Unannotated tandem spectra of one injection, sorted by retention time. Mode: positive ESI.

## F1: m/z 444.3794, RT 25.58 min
mz RelativeIntensity
123.1144 6
163.1346 8
208.1512 7
211.1189 6
221.1751 9
241.2739 17
250.0945 8
256.2324 8
257.2774 8
299.2100 6
325.3711 55
360.4261 7
371.2824 6
384.4362 13
385.7528 15
388.3526 13
398.3507 5
400.4660 6
409.2842 16
426.4244 100
427.3409 52
428.1801 24

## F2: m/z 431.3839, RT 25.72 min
mz RelativeIntensity
95.0277 4
106.9903 3
109.0588 2
120.9912 2
130.9775 6
147.0896 3
149.0603 5
163.0668 14
173.0569 36
175.0773 2
181.1393 4
191.0852 9
193.1425 2
198.1410 5
208.0840 4
209.0771 18
226.1124 11
227.0765 4
228.1212 22
244.0676 100
272.1733 3
386.3095 2

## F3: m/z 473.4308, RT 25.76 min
mz RelativeIntensity
123.0408 9
133.1006 7
163.0812 6
173.1432 19
226.2491 11
227.2208 7
243.2152 15
244.2862 25
301.3301 6
311.3491 8
329.2888 10
347.2802 9
361.3157 9
393.4657 6
411.3823 6
417.4504 100
428.4265 21
429.4798 13
430.3637 15
438.4088 10
456.5441 24
457.2345 11

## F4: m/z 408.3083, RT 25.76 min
mz RelativeIntensity
109.1010 5
150.0885 5
154.1779 3
178.1199 9
179.0289 3
248.1619 37
249.1652 30
250.1784 37
266.1723 76
267.1758 100
268.1792 19
272.2843 3
304.9044 3
390.2980 26
408.3061 12

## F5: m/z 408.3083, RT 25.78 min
mz RelativeIntensity
206.1848 2
220.1482 19
221.1555 92
222.1410 16
248.2545 7
249.1607 30
250.1865 100
266.1700 73
267.1760 6
278.2353 1
294.1418 6
295.2217 2
334.3770 8
362.3507 70
363.2903 14
364.3321 1
389.4128 2
390.4368 4
391.4684 4

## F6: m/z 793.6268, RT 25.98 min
mz RelativeIntensity
221.2487 18
327.2621 11
408.4854 100
465.4261 14
472.4398 25
547.6984 14
591.4679 11
598.9261 33
607.7784 28
608.8039 70
652.4847 12
653.8407 12
673.5636 34
674.5323 12
708.5900 29
730.2294 13
733.6030 17
747.7703 13
750.7025 19
764.6324 13
776.6697 17
777.9766 21

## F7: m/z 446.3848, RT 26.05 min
mz RelativeIntensity
167.0712 5
169.1128 8
173.1779 6
225.2165 5
250.2442 5
263.2246 9
285.3058 4
311.3806 4
320.3712 5
339.2807 6
368.3965 4
384.4283 7
389.4680 5
402.3127 4
405.3729 4
408.4807 6
410.3080 6
411.1874 4
429.5068 43
430.1530 100
431.1015 4
437.7802 21

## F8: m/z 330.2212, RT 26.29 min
mz RelativeIntensity
98.9834 32
124.9628 16
130.0860 25
268.1461 19
270.2421 100
296.2468 21

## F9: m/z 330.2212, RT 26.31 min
mz RelativeIntensity
111.0315 5
112.9455 6
120.9976 5
175.1487 4
190.0744 6
204.1616 5
207.1869 5
208.1574 5
216.2415 4
221.1422 4
227.1995 10
245.1977 6
252.0786 5
253.1083 19
255.0891 4
267.2250 12
270.2052 100
272.2208 10
274.1491 10
288.3019 4
312.3278 51
313.2788 32

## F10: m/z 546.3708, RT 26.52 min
mz RelativeIntensity
169.0657 5
191.1451 5
265.2196 5
319.3492 5
355.4349 6
364.1551 6
383.4301 20
415.4839 5
459.3401 9
461.3891 11
468.6952 6
485.4658 5
486.4219 13
487.4579 52
495.4563 5
511.3789 17
516.0820 5
527.8987 12
528.5888 90
529.5615 100
530.2465 9
531.3478 11

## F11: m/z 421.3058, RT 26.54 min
mz RelativeIntensity
111.1115 3
179.0885 3
193.1469 6
205.1046 3
211.1415 5
281.2014 3
293.2283 3
297.3651 6
320.6818 3
323.2917 3
347.3319 7
358.4100 8
361.4302 8
363.3752 8
365.3006 7
375.4069 4
376.3122 66
377.0962 3
389.3809 3
393.4147 3
403.4549 100
404.3681 12

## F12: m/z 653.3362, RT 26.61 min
mz RelativeIntensity
281.1461 2
311.1582 3
335.1044 3
337.2822 3
353.2943 2
367.2945 5
385.2366 6
391.0696 4
397.2520 2
447.2485 5
510.4698 2
523.5727 2
541.3832 3
594.7504 2
595.5969 3
597.3247 100
598.4782 8
617.4664 2
621.4327 12
622.4969 2
635.4401 4
636.5107 3

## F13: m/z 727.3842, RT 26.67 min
mz RelativeIntensity
177.0945 10
206.2072 14
311.3088 18
337.2256 21
353.3165 10
427.3989 16
459.4323 15
463.6905 11
538.5333 16
557.5320 11
627.9029 11
628.7701 34
629.6697 23
633.7353 18
643.2007 12
651.8010 21
667.6680 29
668.6102 68
689.8864 13
708.8451 16
709.6412 30
710.6837 100

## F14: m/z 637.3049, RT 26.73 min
mz RelativeIntensity
177.1161 4
243.1746 2
315.1523 3
337.1297 13
341.3419 4
353.2277 5
363.2640 6
377.9865 4
393.1378 39
413.3111 4
427.4529 3
449.3409 3
469.2294 9
494.3857 4
502.9873 8
525.2766 14
577.4022 4
581.3423 100
607.1687 5
619.4913 2
620.6570 3
629.1206 59

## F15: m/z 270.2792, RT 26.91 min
mz RelativeIntensity
95.0899 6
126.0740 11
138.1794 6
142.8737 4
166.1434 5
176.0853 14
186.8269 2
196.1639 9
198.1170 22
207.1885 11
212.2355 4
217.1455 4
224.1909 16
225.1606 11
228.2314 26
235.2913 8
242.1337 4
252.3021 95
253.3025 100

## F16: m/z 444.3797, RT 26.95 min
mz RelativeIntensity
137.1263 10
188.1587 24
219.1943 9
224.1316 12
310.3813 30
318.3623 15
321.2935 13
324.2877 19
325.4040 24
341.2091 18
359.2935 9
381.4403 17
384.3351 25
387.3116 8
388.3605 24
399.4450 21
409.1208 13
423.7413 14
425.0561 10
426.3750 100
427.4268 60
429.2175 47

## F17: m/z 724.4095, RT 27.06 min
mz RelativeIntensity
335.3731 51
361.3865 25
364.3173 39
439.3710 30
501.4409 35
574.9794 96
596.2918 40
599.7041 52
600.9160 32
603.6367 34
625.6897 47
626.7947 100
627.7204 40
639.4034 29
641.3627 30
663.6274 38
664.6052 83
665.7432 38
671.5025 30
675.2221 30
689.4356 24
707.7749 79

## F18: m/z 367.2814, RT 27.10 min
mz RelativeIntensity
95.1166 10
109.0570 17
111.0719 7
123.0582 11
125.1373 11
137.1590 8
139.1018 4
151.1280 11
155.0853 5
165.1740 10
197.2142 4
205.2399 5
223.2227 5
225.2301 6
233.2443 6
247.2496 5
251.2686 5
265.3091 4
307.3731 11
309.0733 26
340.2638 9
349.3739 100

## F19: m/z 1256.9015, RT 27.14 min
mz RelativeIntensity
340.6649 5
397.3148 8
441.4266 10
517.6301 6
529.4428 15
573.7816 26
661.6422 11
749.7380 5
781.9843 7
794.9919 5
825.6456 11
843.9285 11
864.9150 14
881.8490 11
918.7407 12
971.7558 8
1001.9407 15
1123.9363 6
1152.0468 22
1218.8450 5
1239.5229 16
1240.1628 100

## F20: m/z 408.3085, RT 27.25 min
mz RelativeIntensity
109.1023 7
123.0827 11
135.0660 8
135.9724 51
149.0939 15
177.2231 11
191.2148 7
203.1407 10
217.2370 15
220.1958 28
221.1779 100
249.1571 37
250.1568 79
266.1841 52
273.2990 53
294.1740 19
305.3152 16
334.3934 11
348.2427 9
363.3215 42
390.4447 27
391.4090 18

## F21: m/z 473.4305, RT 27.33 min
mz RelativeIntensity
244.2042 18
278.1871 12
287.2028 12
306.2731 8
320.0877 13
330.3667 8
357.4175 12
378.9290 11
385.3153 12
386.4152 8
388.2508 11
413.4539 39
415.4508 13
417.3184 50
427.4412 10
430.6563 9
437.8516 11
442.7864 9
444.0705 9
455.4467 100
456.4310 40
465.2274 22

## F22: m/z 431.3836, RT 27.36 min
mz RelativeIntensity
92.8807 6
98.9838 31
121.9479 6
144.9122 5
166.0493 15
173.1339 8
311.2938 64
312.2974 100
313.3008 56
350.2993 7
378.3005 6

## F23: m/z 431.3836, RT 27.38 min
mz RelativeIntensity
163.1035 16
164.1672 12
173.1743 21
174.1328 29
176.1820 9
181.1413 10
182.1512 10
193.2455 11
198.2330 10
199.2004 10
209.1813 19
210.2041 16
212.2406 9
227.2441 22
228.2067 60
229.2018 63
244.2215 79
245.2014 100
311.3575 14
312.3600 26
350.3831 11
415.3466 14

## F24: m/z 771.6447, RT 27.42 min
mz RelativeIntensity
184.1201 27
243.9837 28
324.9665 15
399.3654 18
401.2496 39
463.5307 25
612.2489 23
630.7830 32
645.5581 21
673.7260 72
674.7298 19
683.2176 15
684.6144 28
711.4484 33
712.7411 100
715.4804 16
718.6601 29
728.8553 28
729.6401 31
741.6053 47
753.7134 29
754.6804 41

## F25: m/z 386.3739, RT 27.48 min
mz RelativeIntensity
112.1239 6
130.0406 6
148.0353 11
185.0930 7
187.1623 7
189.1189 16
207.2420 7
218.2593 6
220.2585 7
267.2688 7
298.3661 9
302.2010 6
323.2018 9
340.2946 6
341.3755 41
345.1799 7
350.2837 9
353.0790 7
363.2486 6
368.4175 91
369.3579 100
370.1465 6

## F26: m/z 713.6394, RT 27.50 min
mz RelativeIntensity
244.2044 10
288.1886 13
313.2133 14
328.3785 100
345.4070 14
385.3315 10
422.2039 12
431.2056 11
509.6935 11
518.3695 14
591.3306 10
604.8921 10
611.4108 16
619.4857 12
626.4949 16
654.3427 26
655.6941 29
660.2964 18
667.5485 19
671.1703 12
676.5650 11
695.4951 31

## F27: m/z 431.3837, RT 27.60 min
mz RelativeIntensity
95.0847 3
98.9840 33
128.9541 3
185.1695 2
208.9530 8
210.9496 4
311.2941 92
312.2977 100
320.8760 2
343.0143 4
361.0236 5
373.2881 4
423.2480 2

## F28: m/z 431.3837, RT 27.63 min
mz RelativeIntensity
149.1372 5
163.0633 18
173.0732 24
175.0991 7
181.1642 15
191.1741 8
193.0660 7
198.1808 13
208.1135 5
209.1553 14
211.1643 7
226.1437 9
227.1172 13
228.1986 68
244.1382 100
245.1637 6
272.2356 5
311.3135 28
312.3011 33
319.0007 5
373.3885 5
413.4694 17

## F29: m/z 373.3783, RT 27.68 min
mz RelativeIntensity
99.9950 75
162.9174 65
180.9891 76
284.2673 100
312.3167 93

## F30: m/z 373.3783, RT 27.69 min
mz RelativeIntensity
133.1205 18
163.1873 43
181.1174 10
229.2812 11
236.2443 26
241.1129 17
243.2326 18
257.3053 20
270.3323 9
288.1073 18
293.1068 10
295.3642 19
303.1610 21
311.3162 15
312.3483 26
315.2686 24
328.3802 38
333.2900 10
337.3600 17
345.4138 10
357.2177 100
358.2282 14

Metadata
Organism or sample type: Homo sapiens
Instrument: LTQ Orbitrap Velos
Preparation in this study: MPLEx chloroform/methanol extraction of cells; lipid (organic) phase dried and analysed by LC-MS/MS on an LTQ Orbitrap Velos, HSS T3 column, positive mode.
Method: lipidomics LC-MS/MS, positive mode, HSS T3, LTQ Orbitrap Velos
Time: 48 h
Material: primary lung fibroblasts
Treatment: icMERS-CoV infection
Study: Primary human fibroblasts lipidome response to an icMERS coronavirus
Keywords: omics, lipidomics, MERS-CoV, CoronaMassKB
